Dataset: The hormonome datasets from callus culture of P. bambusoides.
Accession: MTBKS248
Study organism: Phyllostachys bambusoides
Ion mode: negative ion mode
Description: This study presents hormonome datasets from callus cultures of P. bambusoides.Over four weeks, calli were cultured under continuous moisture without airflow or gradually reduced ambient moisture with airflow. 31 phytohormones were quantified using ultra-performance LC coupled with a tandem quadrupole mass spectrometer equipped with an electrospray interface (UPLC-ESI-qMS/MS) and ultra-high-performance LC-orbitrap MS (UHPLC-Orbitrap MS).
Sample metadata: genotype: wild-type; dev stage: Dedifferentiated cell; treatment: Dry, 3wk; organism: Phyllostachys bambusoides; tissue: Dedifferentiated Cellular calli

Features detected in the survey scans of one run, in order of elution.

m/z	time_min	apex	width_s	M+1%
333.157	18.22	5.8e3	23	-
331.000	18.24	1.3e4	89	-
331.118	18.24	6.7e3	9	-
333.120	18.24	3.0e3	12	-
333.075	18.24	3.0e3	11	-
333.050	18.24	1.4e3	3	-
331.168	18.26	1.8e3	2	-
333.208	18.29	1.6e3	8	-
331.192	18.33	1.4e3	2	-
331.156	18.37	1.2e4	16	-
333.050	18.38	1.0e3	2	-
333.120	18.40	3.3e3	5	-
333.229	18.40	4.0e3	12	-
331.120	18.41	3.4e3	10	-
331.204	18.41	1.8e3	17	-
333.147	18.43	1.9e3	8	-
331.104	18.44	4.3e3	6	-
333.183	18.45	1.5e3	3	-
331.167	18.48	1.7e3	3	-
328.130	18.58	1.2e3	2	-
328.140	18.63	2.6e3	7	-
322.115	18.63	1.7e3	3	-
328.177	18.64	6.8e3	10	-
322.026	18.64	1.2e3	2	-
328.120	18.67	2.0e3	6	-
328.248	18.74	1.4e3	3	-
328.139	18.81	1.2e4	7	-
328.118	18.81	1.9e3	4	-
328.223	18.84	5.4e5	10	-
322.203	19.01	7.4e3	9	-
328.185	19.01	8.0e3	63	-
328.177	19.02	1.7e3	8	-
322.115	19.10	1.0e3	2	-
328.177	19.10	2.0e3	3	-
328.149	19.11	3.7e3	14	-
322.094	19.18	2.3e3	15	-
328.139	19.27	4.8e3	9	-
322.175	19.32	6.0e3	31	-
328.177	19.38	2.9e3	16	-
322.130	19.46	4.2e4	8	-
322.107	19.51	2.2e3	9	-
322.167	19.51	6.6e3	12	-
322.151	19.54	1.2e3	2	-
328.223	19.55	4.6e6	9	-
322.203	19.60	1.6e4	11	-
328.140	19.62	3.1e3	8	-
328.178	19.69	1.8e3	4	-
328.168	19.72	2.0e3	2	-
328.177	19.75	2.3e3	6	-
328.249	19.80	2.4e3	5	-
322.095	19.89	1.2e3	3	-
328.120	19.91	1.8e3	8	-
322.212	19.94	4.1e3	6	-
328.177	19.94	1.6e3	3	-
322.136	20.05	2.2e4	9	-
328.149	20.05	3.0e3	13	-
322.203	20.18	3.0e3	8	-
322.187	20.20	1.7e3	4	-
322.115	20.22	1.0e3	3	-
328.177	20.24	2.1e3	16	-
322.166	20.24	2.5e3	23	-
322.130	20.35	1.6e3	3	-
328.156	20.38	1.9e3	6	-
